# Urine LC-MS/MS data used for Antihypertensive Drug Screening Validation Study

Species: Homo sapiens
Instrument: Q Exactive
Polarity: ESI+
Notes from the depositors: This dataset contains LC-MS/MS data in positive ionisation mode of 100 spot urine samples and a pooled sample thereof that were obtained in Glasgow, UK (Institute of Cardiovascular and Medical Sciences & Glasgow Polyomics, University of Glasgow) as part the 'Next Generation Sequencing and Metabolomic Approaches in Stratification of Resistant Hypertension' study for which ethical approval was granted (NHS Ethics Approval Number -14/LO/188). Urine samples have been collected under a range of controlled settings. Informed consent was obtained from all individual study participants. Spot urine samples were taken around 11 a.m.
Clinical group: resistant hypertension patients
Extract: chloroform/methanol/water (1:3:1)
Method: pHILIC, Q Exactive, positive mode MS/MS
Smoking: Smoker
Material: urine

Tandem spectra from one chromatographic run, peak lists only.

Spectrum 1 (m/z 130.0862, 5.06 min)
56.0498 3.9
57.0700 3.3
58.0655 14.3
60.0558 4.0
67.0544 5.1
70.0649 6.0
71.0492 2.3
73.0283 3.5
84.0444 28.1
84.0810 54.9
85.0650 2.7
94.0649 4.9
95.0495 8.9
106.0692 2.4
106.0764 2.2
112.0757 100.0
130.0865 55.5

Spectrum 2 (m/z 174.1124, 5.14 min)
53.0027 2.6
55.0543 4.8
56.0498 3.7
57.0702 18.3
64.9274 4.2
69.0335 2.3
69.0699 4.3
72.0446 16.4
82.0653 2.1
86.0596 12.4
86.0963 27.6
90.0556 2.1
98.0601 14.5
100.0394 48.7
100.0755 62.8
109.9481 8.1
114.0911 2.4
128.1072 17.9
128.8529 2.2
130.0643 2.8
132.1011 3.7
132.9651 3.8
146.0603 4.1
156.1019 100.0
174.1119 13.0

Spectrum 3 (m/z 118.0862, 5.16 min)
58.0655 100.0
76.0759 30.1
100.0753 22.7
118.0859 9.5

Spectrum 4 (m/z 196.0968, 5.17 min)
53.0026 2.4
53.0389 4.8
59.0493 3.6
65.0388 39.3
67.0544 4.2
70.0649 17.2
81.0336 4.1
83.0492 3.4
91.0543 5.4
93.0334 7.1
94.0649 4.1
96.0442 3.8
98.9839 17.9
106.0650 4.9
108.0442 5.0
108.0804 4.5
110.0597 3.1
114.0541 3.4
117.0569 4.2
118.0640 3.6
121.0280 97.4
122.0600 6.5
123.0677 4.1
125.0227 20.4
132.0809 4.2
134.9294 3.1
136.0754 18.1
138.0662 3.9
139.0687 6.7
145.8562 3.3
150.0914 26.9
155.0819 4.8
160.0756 3.8
178.0861 30.4
178.1217 6.0
196.0961 100.0

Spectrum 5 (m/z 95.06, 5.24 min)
53.9978 100.0
54.0343 63.3
95.0600 37.2

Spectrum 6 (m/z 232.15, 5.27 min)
60.0810 4.0
84.0445 2.4
85.0287 100.0
173.0818 19.2
232.1532 42.4

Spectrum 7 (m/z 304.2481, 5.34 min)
53.0027 7.9
55.0544 16.2
69.0700 92.1
71.0492 2.4
83.0858 3.2
85.0285 4.8
111.1164 100.0
130.0654 8.8
199.1684 11.2

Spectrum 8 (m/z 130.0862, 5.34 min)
56.0498 2.9
57.0700 2.1
58.0655 17.4
67.0544 3.5
70.0649 8.6
71.0492 3.0
71.0605 2.3
73.0282 3.7
84.0444 21.6
84.0810 52.7
94.0649 7.0
95.0486 4.0
112.0756 100.0
130.0867 59.9

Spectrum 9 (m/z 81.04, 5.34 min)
53.0389 3.1
53.9977 30.2
54.0343 100.0

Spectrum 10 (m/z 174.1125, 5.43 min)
55.0543 3.0
56.0497 7.1
57.0700 12.0
58.9011 2.9
64.9273 5.1
67.0419 3.4
68.0826 3.5
69.0340 3.7
69.0699 4.9
70.0655 4.0
71.0492 3.8
72.0444 19.4
72.0810 3.1
81.0703 3.3
82.0652 3.7
84.0444 3.3
86.0596 16.4
86.0959 31.1
87.9117 3.3
98.0601 7.1
100.0392 32.4
100.0754 100.0
109.9480 7.9
112.0206 3.8
128.0712 3.8
128.1070 23.5
130.0642 4.6
132.9650 3.8
146.0602 13.0
156.1015 92.6
174.1118 21.5

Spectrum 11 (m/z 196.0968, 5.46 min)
53.0389 3.6
65.0388 37.3
69.0335 6.6
70.0649 20.6
71.0685 3.7
79.0178 6.2
79.0545 3.7
80.0491 3.9
81.0336 17.3
82.0646 3.8
83.0492 3.5
93.0334 5.4
94.0649 4.9
95.0434 3.5
98.9839 14.2
99.0634 3.4
106.0650 4.1
108.0442 3.2
108.0805 4.2
110.0608 6.0
111.0553 4.1
111.0742 3.7
121.0281 100.0
125.0228 19.9
126.0554 5.3
132.0810 3.7
136.0755 7.8
139.0704 8.1
150.0915 20.6
151.0871 5.2
152.0712 4.9
155.0527 5.1
155.0820 12.1
178.0852 25.0
184.1369 3.2
196.0962 99.9

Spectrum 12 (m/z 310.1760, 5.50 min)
56.0499 4.6
83.0601 6.3
84.0445 74.2
85.0286 18.4
91.0543 46.4
93.0700 2.2
101.0703 3.4
129.0652 11.8
130.0501 100.0
136.0754 13.7
147.0764 12.0
219.1120 2.1
247.1078 4.4
248.0905 5.8
251.1277 2.7
265.1162 13.4

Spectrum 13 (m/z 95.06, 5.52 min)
53.9978 100.0
54.0343 73.5
68.0496 11.3
95.0601 71.0

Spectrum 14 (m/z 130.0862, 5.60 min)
56.0498 3.1
57.0700 3.3
58.0656 17.0
67.0544 3.9
69.0700 2.4
70.0649 3.8
71.0606 3.1
73.0283 8.1
84.0444 13.9
84.0809 57.4
94.0649 4.0
95.0495 3.5
97.0521 2.8
112.0757 100.0
113.0602 2.1
130.0866 56.0

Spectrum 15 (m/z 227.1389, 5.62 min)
55.0543 8.0
70.0651 100.0
79.0538 7.7
81.0696 6.2
83.0858 7.8
84.0447 37.9
86.0597 6.3
86.0968 5.2
91.0000 4.7
94.0649 5.0
98.0611 6.7
116.0699 28.2
125.0707 75.3
149.1058 6.7
181.0965 9.3
186.1126 7.6
186.2211 12.9
209.1277 66.5
217.1322 5.4
227.1407 50.7

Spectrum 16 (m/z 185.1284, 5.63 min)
69.0336 6.9
70.0651 16.4
98.0602 58.9
100.0754 5.5
110.0312 2.0
125.1077 18.5
126.0916 100.0
143.1183 12.0
170.0800 2.4
185.1290 27.1

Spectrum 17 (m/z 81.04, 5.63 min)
53.0389 2.3
53.9978 35.0
54.0343 100.0

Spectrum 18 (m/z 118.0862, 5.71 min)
58.0656 100.0
76.0760 36.1
100.0753 26.6
118.0858 7.6

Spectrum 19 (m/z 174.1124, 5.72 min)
53.0389 3.6
56.0497 6.6
56.0808 3.3
57.0700 7.1
58.0651 3.8
64.9273 7.1
67.0544 3.7
69.0334 4.6
70.0649 4.5
72.0439 4.7
72.0804 5.4
73.0353 3.3
82.0652 4.1
86.0596 18.9
86.0960 20.3
98.0601 22.1
100.0393 19.5
100.0755 100.0
109.9491 4.9
110.0958 5.0
114.0911 4.8
128.0492 4.8
128.0699 7.0
128.1070 24.9
138.0908 4.9
146.0602 15.6
146.9179 3.9
156.1018 65.9
174.1118 19.7

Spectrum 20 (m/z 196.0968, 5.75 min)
53.0389 2.6
56.0131 2.2
65.0387 36.9
67.0544 2.9
69.0334 3.5
70.0649 6.1
79.0178 4.4
80.0498 4.9
81.0336 17.9
86.0604 4.2
91.0543 3.5
93.0334 3.2
94.0649 3.4
96.0300 2.7
98.9839 13.9
100.0754 4.9
102.9752 2.5
108.0442 4.4
109.0644 3.0
114.0553 4.2
121.0280 86.8
121.0482 3.3
122.0600 3.7
125.0227 20.2
126.0553 3.7
134.0595 4.8
136.0754 6.3
139.0703 4.5
150.0915 14.5
151.0870 4.9
154.0504 3.9
155.0526 5.9
155.0820 12.2
169.1352 3.4
178.0850 19.2
196.0968 100.0

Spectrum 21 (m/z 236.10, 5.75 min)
62.9295 22.8
64.9275 24.9
70.0651 3.1
138.0659 4.0
171.8708 5.1
189.8797 100.0
195.0867 6.5
212.8978 55.1

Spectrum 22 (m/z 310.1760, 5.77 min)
56.0499 4.1
65.0387 2.3
83.0601 6.7
84.0445 66.7
85.0286 7.8
91.0544 44.1
101.0703 3.5
129.0654 13.2
130.0502 100.0
136.0755 11.1
147.0769 9.6
247.1080 5.0
248.0903 8.2
265.1198 12.7

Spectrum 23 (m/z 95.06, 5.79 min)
53.9978 100.0
54.0343 79.2
68.0496 8.3
95.0601 65.5

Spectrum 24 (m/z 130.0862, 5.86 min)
57.0700 2.1
58.0653 18.2
67.0544 3.7
70.0655 5.6
71.0606 2.1
73.0283 10.2
84.0444 11.9
84.0811 49.4
95.0495 2.5
112.0758 100.0
130.0869 50.7

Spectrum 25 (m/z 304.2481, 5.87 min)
53.0028 5.2
55.0547 10.6
69.0700 71.0
83.0851 2.5
85.0288 5.4
111.1164 100.0
130.0657 7.6
199.1687 11.6

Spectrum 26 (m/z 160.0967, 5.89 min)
55.0543 4.5
56.0499 7.6
69.0335 2.1
70.0650 6.9
72.0810 5.9
86.0595 7.3
96.0809 2.1
98.0602 18.5
98.0960 4.9
100.0754 100.0
114.0911 2.2
124.0762 2.2
142.0864 23.1
160.0970 14.0

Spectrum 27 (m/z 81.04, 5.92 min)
53.0389 2.6
53.9978 37.4
54.0343 100.0

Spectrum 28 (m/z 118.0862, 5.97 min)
58.0655 100.0
76.0759 32.0
100.0754 22.7
118.0857 11.2

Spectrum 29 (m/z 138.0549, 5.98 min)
53.0389 2.9
93.0572 39.8
94.0649 8.4
96.0443 17.1
97.0475 4.8
110.0597 23.4
110.0718 8.2
112.9519 3.6
120.0440 8.1
123.0677 6.3
127.1090 3.5
138.0555 100.0

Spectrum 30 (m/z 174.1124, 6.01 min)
55.0547 5.4
56.0498 6.1
58.0651 5.8
64.9274 8.3
69.0335 7.3
70.0649 17.7
86.0596 20.8
86.0967 4.8
98.0601 30.6
100.0755 100.0
102.8900 4.6
109.9481 6.6
112.0746 4.6
114.0553 6.1
128.0493 8.7
128.0713 7.8
128.1070 7.8
130.0656 7.4
132.9636 4.7
138.0909 7.1
146.0603 8.1
156.1018 54.8
174.1119 26.7

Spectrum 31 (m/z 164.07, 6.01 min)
57.0336 2.6
58.0656 16.1
76.0212 3.5
79.0545 3.9
81.0523 2.4
90.0369 3.0
92.0262 3.5
100.0242 13.7
100.0755 100.0
104.0530 2.4
107.0688 3.6
118.0348 5.0
118.0591 19.4
120.0440 3.7
130.0656 2.4
131.0688 31.1
133.0843 20.3
164.0714 14.5

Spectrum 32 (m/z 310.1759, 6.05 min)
56.0499 4.6
83.0608 7.2
84.0444 66.6
85.0286 3.5
91.0543 42.6
101.0714 3.0
129.0655 12.8
130.0501 100.0
136.0752 13.7
147.0766 9.4
247.1078 4.3
248.0905 7.3
265.1202 12.8

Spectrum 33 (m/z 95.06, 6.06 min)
53.9978 100.0
54.0343 94.9
68.0497 8.2
95.0601 70.7

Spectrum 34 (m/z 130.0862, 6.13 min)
56.0498 2.8
58.0656 18.5
67.0544 4.5
70.0649 7.6
73.0282 9.3
84.0444 7.8
84.0810 52.6
89.0595 2.2
94.0649 7.3
95.0495 2.5
112.0757 100.0
130.0867 61.7

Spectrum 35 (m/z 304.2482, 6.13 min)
53.0026 5.1
55.0547 9.8
69.0700 69.6
83.0858 2.9
85.0286 5.9
111.1164 100.0
130.0642 2.9
199.1685 11.7

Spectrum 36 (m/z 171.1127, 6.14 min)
55.0543 7.9
56.0497 4.9
57.0575 13.0
58.0655 2.9
69.0699 2.1
70.0649 2.1
72.0445 13.1
84.0445 17.7
84.0810 9.5
89.0707 6.9
95.0126 8.2
96.0160 13.7
96.0675 6.8
108.0804 7.4
112.0757 4.7
114.0911 2.2
125.0705 6.8
125.1077 100.0
126.0916 4.6
130.0504 8.6
130.0867 6.2
171.1134 72.4

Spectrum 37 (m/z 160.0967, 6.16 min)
55.0543 3.7
56.0497 7.3
57.0336 2.2
69.0334 11.3
70.0651 19.0
72.0810 10.5
86.0604 11.2
96.0808 4.2
98.0601 44.0
98.0961 16.4
100.0755 100.0
114.0911 2.1
118.0859 3.3
124.0762 8.0
142.0865 50.0
160.0966 32.9

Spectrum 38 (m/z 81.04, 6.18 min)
53.9978 48.8
54.0343 100.0

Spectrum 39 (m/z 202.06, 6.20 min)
54.0342 2.9
55.0419 14.3
58.0131 2.1
82.0526 5.6
123.0791 100.0
184.0966 4.5

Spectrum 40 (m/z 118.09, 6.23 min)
58.0656 100.0
76.0759 27.9
100.0754 22.0
